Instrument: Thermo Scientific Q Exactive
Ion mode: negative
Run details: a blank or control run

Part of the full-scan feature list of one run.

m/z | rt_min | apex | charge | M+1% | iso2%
97.973 | 1.44 | 6.7e4 | - | - | -
162.775 | 1.44 | 6.1e4 | - | - | -
319.056 | 1.44 | 5.8e4 | - | - | -
85.974 | 1.44 | 4.1e4 | - | - | -
154.934 | 1.44 | 3.9e4 | - | - | -
254.939 | 1.44 | 3.7e4 | - | - | -
139.076 | 1.44 | 3.5e4 | - | - | -
194.956 | 1.45 | 1.3e5 | - | - | -
148.864 | 1.45 | 5.7e4 | - | - | -
83.050 | 1.45 | 3.1e4 | - | - | -
140.035 | 1.45 | 2.9e4 | - | - | -
174.964 | 1.46 | 2.2e5 | - | - | -
186.887 | 1.46 | 7.3e4 | - | - | -
167.038 | 1.46 | 6.2e4 | - | - | -
173.968 | 1.46 | 6.2e4 | - | - | -
164.906 | 1.46 | 5.3e4 | - | - | -
132.954 | 1.46 | 4.2e4 | - | - | -
144.870 | 1.47 | 1.7e5 | - | - | -
146.867 | 1.47 | 1.7e5 | - | - | -
132.946 | 1.47 | 7.5e4 | - | - | -
212.929 | 1.47 | 6.2e4 | - | - | -
130.996 | 1.48 | 2.0e5 | - | - | -
128.892 | 1.48 | 1.6e5 | - | - | -
176.981 | 1.48 | 5.6e4 | - | - | -
280.987 | 1.48 | 2.8e4 | - | - | -
108.022 | 1.49 | 6.1e4 | - | - | -
197.958 | 1.49 | 4.0e4 | - | - | -
194.988 | 1.49 | 2.7e4 | - | - | -
198.954 | 1.50 | 1.6e5 | - | - | -
126.936 | 1.50 | 3.7e4 | - | - | -
162.909 | 1.50 | 3.6e4 | - | - | -
155.046 | 1.50 | 3.0e4 | - | - | -
175.001 | 1.50 | 2.4e4 | - | - | -
128.045 | 1.50 | 2.1e4 | - | - | -
140.994 | 1.51 | 1.5e5 | - | - | -
142.991 | 1.51 | 4.8e4 | - | - | -
155.874 | 1.51 | 2.9e4 | - | - | -
92.012 | 1.51 | 2.7e4 | - | - | -
200.101 | 1.51 | 2.6e4 | - | - | -
156.005 | 1.51 | 2.5e4 | - | - | -
391.021 | 1.51 | 2.5e4 | - | - | -
252.941 | 1.52 | 8.6e4 | - | - | -
135.047 | 1.52 | 4.4e4 | - | - | -
164.772 | 1.52 | 3.7e4 | - | - | -
168.835 | 1.52 | 3.5e4 | - | - | -
162.982 | 1.52 | 3.2e4 | - | - | -
180.030 | 1.52 | 2.8e4 | - | - | -
123.045 | 1.52 | 2.6e4 | - | - | -
368.247 | 1.52 | 2.5e4 | - | - | -
195.724 | 1.53 | 8.0e4 | - | - | -
83.001 | 1.53 | 4.8e4 | - | - | -
164.042 | 1.53 | 3.5e4 | - | - | -
244.916 | 1.53 | 3.3e4 | - | - | -
188.884 | 1.53 | 2.8e4 | - | - | -
229.108 | 1.53 | 2.5e4 | - | - | -
139.998 | 1.54 | 7.1e4 | - | - | -
118.994 | 1.54 | 5.5e4 | - | - | -
120.987 | 1.54 | 4.5e4 | - | - | -
96.939 | 1.54 | 3.9e4 | - | - | -
72.009 | 1.54 | 2.4e4 | - | - | -
141.995 | 1.54 | 2.2e4 | - | - | -
90.010 | 1.55 | 2.5e4 | - | - | -
227.129 | 1.55 | 2.4e4 | - | - | -
102.020 | 1.55 | 2.2e4 | - | - | -
131.035 | 1.56 | 1.3e5 | - | - | -
169.017 | 1.56 | 6.5e4 | - | - | -
197.896 | 1.57 | 8.3e4 | - | - | -
130.944 | 1.57 | 3.0e4 | - | - | -
122.061 | 1.57 | 2.8e4 | - | - | -
165.056 | 1.57 | 2.4e4 | - | - | -
165.067 | 1.57 | 2.2e4 | - | - | -
102.056 | 1.58 | 3.5e4 | - | - | -
265.075 | 1.59 | 2.8e4 | - | - | -
160.914 | 1.60 | 3.1e4 | - | - | -
128.933 | 1.60 | 2.6e4 | - | - | -
185.928 | 1.60 | 2.2e4 | - | - | -
154.934 | 1.60 | 2.0e4 | - | - | -
162.774 | 1.61 | 3.9e4 | - | - | -
160.778 | 1.62 | 4.9e4 | - | - | -
118.994 | 1.62 | 4.3e4 | - | - | -
110.976 | 1.63 | 3.8e4 | - | - | -
158.871 | 1.63 | 2.6e4 | - | - | -
217.072 | 1.63 | 2.6e4 | - | - | -
162.775 | 1.63 | 2.3e4 | - | - | -
177.056 | 1.64 | 2.2e4 | - | - | -
166.994 | 1.64 | 2.0e4 | - | - | -
126.905 | 1.65 | 1.1e5 | - | - | -
139.015 | 1.65 | 2.4e4 | - | - | -
152.047 | 1.66 | 2.1e4 | - | - | -
96.009 | 1.66 | 1.9e4 | - | - | -
148.028 | 1.67 | 5.4e4 | - | - | -
94.991 | 1.67 | 4.7e4 | - | - | -
141.092 | 1.67 | 2.5e4 | - | - | -
160.777 | 1.68 | 5.1e4 | - | - | -
170.082 | 1.68 | 2.0e4 | - | - | -
188.884 | 1.68 | 1.9e4 | - | - | -
120.987 | 1.69 | 4.1e4 | - | - | -
74.988 | 1.69 | 1.9e4 | - | - | -
217.997 | 1.71 | 3.0e4 | - | - | -
102.020 | 1.71 | 2.1e4 | - | - | -
119.077 | 1.72 | 4.8e4 | - | - | -
129.006 | 1.73 | 6.6e4 | - | - | -
160.777 | 1.73 | 4.1e4 | - | - | -
141.070 | 1.75 | 1.8e5 | - | - | -
197.897 | 1.75 | 8.6e4 | - | - | -
195.898 | 1.75 | 7.0e4 | - | - | -
257.139 | 1.75 | 2.1e4 | - | - | -
92.025 | 1.77 | 2.0e4 | - | - | -
197.898 | 1.79 | 8.2e4 | - | - | -
195.900 | 1.79 | 6.8e4 | - | - | -
233.028 | 1.79 | 2.2e4 | - | - | -
278.995 | 1.79 | 2.1e4 | - | - | -
113.989 | 1.79 | 2.0e4 | - | - | -
162.774 | 1.80 | 3.1e4 | - | - | -
301.826 | 1.81 | 4.7e4 | - | - | -
257.939 | 1.81 | 2.5e4 | - | - | -
193.854 | 1.81 | 2.1e4 | - | - | -
197.719 | 1.82 | 7.7e4 | - | - | -
195.724 | 1.82 | 6.2e4 | - | - | -
118.994 | 1.82 | 3.9e4 | - | - | -
199.715 | 1.82 | 3.6e4 | - | - | -
123.949 | 1.82 | 3.2e4 | - | - | -
86.025 | 1.83 | 4.4e4 | - | - | -
271.835 | 1.83 | 4.0e4 | - | - | -
253.827 | 1.83 | 4.0e4 | - | - | -
261.813 | 1.83 | 3.4e4 | - | - | -
181.839 | 1.83 | 2.6e4 | - | - | -
269.838 | 1.84 | 3.5e4 | - | - | -
261.892 | 1.84 | 3.4e4 | - | - | -
263.889 | 1.84 | 2.6e4 | - | - | -
216.055 | 1.84 | 2.3e4 | - | - | -
219.845 | 1.85 | 1.3e5 | - | - | -
177.845 | 1.85 | 1.1e5 | - | - | -
179.842 | 1.85 | 8.2e4 | - | - | -
221.842 | 1.85 | 7.4e4 | - | - | -
223.849 | 1.85 | 7.3e4 | - | - | -
89.970 | 1.85 | 5.5e4 | - | - | -
299.866 | 1.85 | 4.7e4 | - | - | -
299.829 | 1.85 | 4.1e4 | - | - | -
258.819 | 1.85 | 3.9e4 | - | - | -
187.107 | 1.85 | 3.8e4 | - | - | -
297.869 | 1.85 | 3.6e4 | - | - | -
263.852 | 1.85 | 3.4e4 | - | - | -
97.041 | 1.85 | 2.1e4 | - | - | -
265.849 | 1.85 | 1.9e4 | - | - | -
123.045 | 1.85 | 1.8e4 | - | - | -
195.976 | 1.86 | 1.3e5 | - | - | -
459.327 | 1.86 | 1.1e5 | 1 | 36 | -
85.974 | 1.86 | 5.2e4 | - | - | -
120.987 | 1.86 | 4.3e4 | - | - | -
116.004 | 1.86 | 3.9e4 | - | - | -
256.822 | 1.86 | 3.8e4 | - | - | -
137.061 | 1.86 | 3.0e4 | - | - | -
119.077 | 1.86 | 2.9e4 | - | - | -
403.264 | 1.86 | 2.8e4 | - | - | -
160.908 | 1.86 | 2.4e4 | - | - | -
162.907 | 1.86 | 2.3e4 | - | - | -
82.030 | 1.87 | 7.9e4 | - | - | -
197.973 | 1.87 | 6.2e4 | - | - | -
519.348 | 1.87 | 4.8e4 | 1 | 46 | -
183.992 | 1.87 | 4.1e4 | - | - | -
241.156 | 1.87 | 3.5e4 | - | - | -
241.108 | 1.87 | 3.0e4 | - | - | -
346.260 | 1.87 | 2.8e4 | - | - | -
288.008 | 1.87 | 2.6e4 | - | - | -
352.213 | 1.87 | 2.4e4 | - | - | -
361.187 | 1.87 | 2.4e4 | - | - | -
237.003 | 1.87 | 2.3e4 | - | - | -
341.137 | 1.87 | 1.9e4 | - | - | -
106.041 | 1.89 | 1.0e5 | - | - | -
206.942 | 1.89 | 5.3e4 | - | - | -
339.200 | 1.89 | 4.4e4 | - | - | -
217.035 | 1.89 | 4.0e4 | - | - | -
307.078 | 1.89 | 3.9e4 | - | - | -
86.997 | 1.89 | 3.8e4 | - | - | -
105.046 | 1.89 | 3.6e4 | - | - | -
118.005 | 1.89 | 3.5e4 | - | - | -
321.156 | 1.89 | 2.9e4 | - | - | -
205.160 | 1.89 | 2.7e4 | - | - | -
156.060 | 1.89 | 2.5e4 | - | - | -
495.303 | 1.89 | 2.2e4 | - | - | -
91.030 | 1.89 | 2.1e4 | - | - | -
198.934 | 1.89 | 2.0e4 | - | - | -
297.153 | 1.90 | 1.8e5 | 1 | 16 | -
215.051 | 1.90 | 1.6e5 | - | - | -
140.976 | 1.90 | 1.5e5 | - | - | -
146.966 | 1.90 | 1.2e5 | - | - | -
193.979 | 1.90 | 1.0e5 | - | - | -
218.031 | 1.90 | 8.0e4 | - | - | -
158.072 | 1.90 | 7.2e4 | - | - | -
87.973 | 1.90 | 6.8e4 | - | - | -
219.027 | 1.90 | 6.5e4 | - | - | -
181.135 | 1.90 | 6.3e4 | - | - | -
144.970 | 1.90 | 5.4e4 | - | - | -
144.045 | 1.90 | 4.3e4 | - | - | -
289.087 | 1.90 | 4.0e4 | - | - | -
97.965 | 1.90 | 3.5e4 | - | - | -
363.203 | 1.90 | 3.5e4 | - | - | -
236.096 | 1.90 | 2.7e4 | - | - | -
125.946 | 1.90 | 2.7e4 | - | - | -
